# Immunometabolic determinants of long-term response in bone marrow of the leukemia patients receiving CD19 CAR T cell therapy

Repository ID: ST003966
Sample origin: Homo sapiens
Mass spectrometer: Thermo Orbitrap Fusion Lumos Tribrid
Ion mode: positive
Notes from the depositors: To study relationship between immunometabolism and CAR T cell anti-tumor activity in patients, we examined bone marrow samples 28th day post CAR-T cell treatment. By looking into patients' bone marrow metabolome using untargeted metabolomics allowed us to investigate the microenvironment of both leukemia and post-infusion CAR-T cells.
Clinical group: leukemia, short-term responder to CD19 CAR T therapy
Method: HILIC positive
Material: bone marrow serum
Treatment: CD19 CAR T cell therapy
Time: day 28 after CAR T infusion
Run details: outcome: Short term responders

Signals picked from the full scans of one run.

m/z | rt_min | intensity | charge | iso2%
107.049 | 3.41 | 1.1e6 | - | -
276.196 | 3.41 | 1.8e5 | - | -
796.584 | 3.42 | 5.6e5 | - | -
88.076 | 3.44 | 6.3e5 | - | -
83.060 | 3.45 | 1.6e6 | - | -
797.587 | 3.45 | 3.3e5 | - | -
124.087 | 3.47 | 1.7e6 | - | -
114.091 | 3.47 | 1.1e6 | - | -
246.206 | 3.47 | 2.7e5 | - | -
125.000 | 3.50 | 1.9e5 | - | -
115.123 | 3.50 | 1.6e5 | - | -
107.049 | 3.53 | 9.2e5 | - | -
178.288 | 3.54 | 1.2e6 | - | -
86.954 | 3.54 | 3.3e5 | - | -
186.995 | 3.54 | 2.4e5 | - | -
88.076 | 3.55 | 7.6e5 | - | -
452.395 | 3.55 | 1.5e5 | - | -
742.575 | 3.57 | 8.1e5 | 1 | -
86.952 | 3.57 | 7.2e5 | - | -
87.063 | 3.57 | 3.3e5 | - | -
794.568 | 3.57 | 2.0e5 | - | -
114.091 | 3.59 | 9.3e5 | - | -
771.608 | 3.59 | 1.8e5 | - | -
394.353 | 3.60 | 2.1e5 | - | -
111.080 | 3.60 | 1.6e5 | - | -
136.112 | 3.60 | 1.5e5 | - | -
100.076 | 3.62 | 5.3e5 | - | -
798.598 | 3.62 | 2.2e5 | - | -
768.553 | 3.64 | 2.4e5 | 1 | -
108.081 | 3.64 | 1.6e5 | - | -
148.112 | 3.65 | 1.7e5 | - | -
137.046 | 3.66 | 5.0e5 | - | -
102.091 | 3.66 | 4.2e5 | - | -
754.538 | 3.67 | 4.7e5 | 1 | -
148.039 | 3.67 | 4.4e5 | - | -
224.176 | 3.67 | 2.1e5 | - | -
468.389 | 3.67 | 2.0e5 | - | -
336.311 | 3.67 | 1.8e5 | - | -
198.149 | 3.67 | 1.7e5 | - | -
294.207 | 3.68 | 1.8e5 | - | -
775.602 | 3.68 | 1.7e5 | - | -
118.086 | 3.69 | 3.2e5 | - | -
399.236 | 3.69 | 1.7e5 | - | -
88.076 | 3.70 | 8.8e5 | - | -
149.071 | 3.70 | 6.1e5 | - | -
87.400 | 3.70 | 2.2e5 | - | -
87.176 | 3.70 | 2.1e5 | - | -
778.537 | 3.70 | 1.6e5 | - | -
329.113 | 3.71 | 3.3e5 | - | -
774.598 | 3.71 | 2.9e5 | - | -
264.143 | 3.71 | 2.7e5 | - | -
526.431 | 3.71 | 1.7e5 | - | -
272.151 | 3.71 | 1.6e5 | - | -
744.589 | 3.72 | 3.3e5 | 1 | -
461.207 | 3.72 | 2.2e5 | - | -
89.060 | 3.72 | 1.5e5 | - | -
178.291 | 3.74 | 8.9e5 | - | -
400.342 | 3.74 | 5.6e5 | - | -
746.605 | 3.74 | 2.8e5 | - | -
276.196 | 3.74 | 1.9e5 | - | -
219.175 | 3.74 | 1.7e5 | - | -
180.102 | 3.74 | 1.7e5 | - | -
550.628 | 3.74 | 1.5e5 | - | -
262.192 | 3.74 | 1.5e5 | - | -
772.584 | 3.75 | 7.5e5 | 1 | -
763.593 | 3.75 | 3.3e5 | - | -
84.621 | 3.75 | 1.6e5 | - | -
425.346 | 3.76 | 1.6e5 | - | -
757.557 | 3.77 | 1.1e6 | - | -
97.076 | 3.78 | 7.3e5 | - | -
104.992 | 3.78 | 5.2e5 | - | -
268.999 | 3.78 | 3.7e5 | - | -
186.994 | 3.78 | 3.3e5 | - | -
84.509 | 3.78 | 2.2e5 | - | -
344.228 | 3.78 | 1.6e5 | - | -
747.609 | 3.78 | 1.6e5 | - | -
770.568 | 3.79 | 2.3e5 | - | -
290.269 | 3.79 | 2.0e5 | - | -
192.175 | 3.79 | 1.9e5 | - | -
360.238 | 3.79 | 1.7e5 | - | -
165.139 | 3.79 | 1.5e5 | - | -
84.398 | 3.80 | 1.8e5 | - | -
178.290 | 3.81 | 1.4e6 | - | -
197.128 | 3.82 | 2.1e5 | - | -
84.285 | 3.83 | 1.0e6 | - | -
139.123 | 3.83 | 9.6e5 | - | -
130.159 | 3.83 | 6.8e5 | - | -
283.104 | 3.83 | 5.1e5 | - | -
84.287 | 3.83 | 4.7e5 | - | -
84.397 | 3.83 | 4.1e5 | - | -
747.573 | 3.84 | 1.8e5 | - | -
99.092 | 3.84 | 1.7e5 | - | -
399.236 | 3.84 | 1.6e5 | - | -
153.139 | 3.84 | 1.5e5 | - | -
119.086 | 3.84 | 1.5e5 | - | -
114.091 | 3.85 | 1.1e6 | - | -
136.062 | 3.85 | 3.9e5 | - | -
162.076 | 3.85 | 2.9e5 | - | -
313.118 | 3.85 | 1.8e5 | - | -
272.150 | 3.85 | 1.7e5 | - | -
